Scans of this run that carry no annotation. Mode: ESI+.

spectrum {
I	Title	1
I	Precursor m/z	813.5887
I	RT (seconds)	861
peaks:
MZ 319.2369 INT 133
MZ 337.2516 INT 251
MZ 412.2850 INT 427
MZ 413.2846 INT 308
MZ 466.3157 INT 1000
MZ 467.3174 INT 645
MZ 468.3251 INT 151
MZ 483.3429 INT 177
MZ 484.3412 INT 164
MZ 488.2977 INT 264
}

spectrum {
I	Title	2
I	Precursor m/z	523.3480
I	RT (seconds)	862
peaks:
MZ 105.0704 INT 274
MZ 133.0845 INT 308
MZ 289.2058 INT 328
MZ 299.2025 INT 341
MZ 309.1873 INT 373
MZ 333.2134 INT 323
MZ 397.2463 INT 266
MZ 467.2329 INT 1000
MZ 506.3164 INT 299
MZ 521.2464 INT 771
}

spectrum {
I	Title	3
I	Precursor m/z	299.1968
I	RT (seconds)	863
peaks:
MZ 91.0422 INT 121
MZ 96.1028 INT 121
MZ 109.1132 INT 126
MZ 118.0607 INT 194
MZ 128.0550 INT 117
MZ 267.0758 INT 1000
MZ 268.0990 INT 170
MZ 279.1417 INT 119
MZ 282.1179 INT 151
MZ 290.2521 INT 126
}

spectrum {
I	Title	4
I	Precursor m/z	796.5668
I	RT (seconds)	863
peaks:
MZ 337.2520 INT 115
MZ 351.2111 INT 146
MZ 408.3174 INT 166
MZ 409.3121 INT 127
MZ 412.2809 INT 133
MZ 430.2934 INT 212
MZ 466.3112 INT 222
MZ 467.3003 INT 140
MZ 469.2907 INT 1000
MZ 470.2879 INT 356
}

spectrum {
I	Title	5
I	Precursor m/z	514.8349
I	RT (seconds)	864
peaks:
MZ 107.0920 INT 829
MZ 121.0971 INT 619
MZ 124.0798 INT 943
MZ 354.2836 INT 762
MZ 431.2901 INT 943
MZ 480.2488 INT 810
MZ 496.3062 INT 810
MZ 498.2736 INT 896
MZ 512.3328 INT 876
MZ 513.3032 INT 1000
}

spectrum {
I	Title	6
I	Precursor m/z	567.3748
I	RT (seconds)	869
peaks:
MZ 121.1041 INT 853
MZ 289.1923 INT 638
MZ 333.2292 INT 624
MZ 371.2161 INT 631
MZ 377.2388 INT 1000
MZ 421.3010 INT 638
MZ 430.2831 INT 946
MZ 553.3678 INT 678
MZ 565.3219 INT 638
MZ 567.3795 INT 725
}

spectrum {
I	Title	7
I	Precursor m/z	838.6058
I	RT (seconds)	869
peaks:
MZ 369.2230 INT 90
MZ 408.3056 INT 164
MZ 430.2971 INT 984
MZ 431.2909 INT 1000
MZ 432.2943 INT 543
MZ 433.2150 INT 271
MZ 434.2662 INT 106
MZ 435.2606 INT 94
MZ 510.2667 INT 99
MZ 838.6139 INT 258
}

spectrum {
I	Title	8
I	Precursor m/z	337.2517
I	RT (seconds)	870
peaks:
MZ 105.0297 INT 578
MZ 109.0557 INT 516
MZ 261.1399 INT 665
MZ 281.2277 INT 584
MZ 289.1215 INT 416
MZ 302.1706 INT 391
MZ 319.2105 INT 689
MZ 320.1283 INT 447
MZ 321.1993 INT 491
MZ 335.1754 INT 1000
}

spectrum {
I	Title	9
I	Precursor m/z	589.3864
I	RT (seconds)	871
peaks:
MZ 121.0970 INT 771
MZ 289.1806 INT 357
MZ 351.2142 INT 619
MZ 377.2497 INT 581
MZ 457.3008 INT 376
MZ 509.3307 INT 391
MZ 563.3318 INT 471
MZ 564.3586 INT 367
MZ 574.2885 INT 467
MZ 587.3217 INT 1000
}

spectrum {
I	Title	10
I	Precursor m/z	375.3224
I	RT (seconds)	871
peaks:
MZ 270.2413 INT 1000
MZ 271.2437 INT 202
MZ 355.2603 INT 78
MZ 373.2450 INT 68
}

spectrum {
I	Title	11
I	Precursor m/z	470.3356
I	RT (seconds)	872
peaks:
MZ 105.0695 INT 462
MZ 130.0620 INT 467
MZ 322.1267 INT 448
MZ 337.2171 INT 443
MZ 355.2666 INT 719
MZ 357.2504 INT 419
MZ 371.2515 INT 481
MZ 373.2774 INT 438
MZ 453.2253 INT 524
MZ 468.2536 INT 1000
}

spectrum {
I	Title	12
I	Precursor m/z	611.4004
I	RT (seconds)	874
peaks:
MZ 110.0697 INT 432
MZ 133.0851 INT 236
MZ 281.1104 INT 387
MZ 283.1545 INT 249
MZ 314.0884 INT 826
MZ 315.0966 INT 236
MZ 333.2171 INT 212
MZ 377.2510 INT 266
MZ 415.3149 INT 1000
MZ 609.2984 INT 511
}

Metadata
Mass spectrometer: micrOTOF-Q II
Preparation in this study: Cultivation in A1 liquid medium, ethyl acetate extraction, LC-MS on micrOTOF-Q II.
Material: bacterial culture extract
Method: micrOTOF-Q II
Medium: A1 liquid medium
Extract: ethyl acetate
Run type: medium control
Study: Marine Bacteria from Sao / Brazil
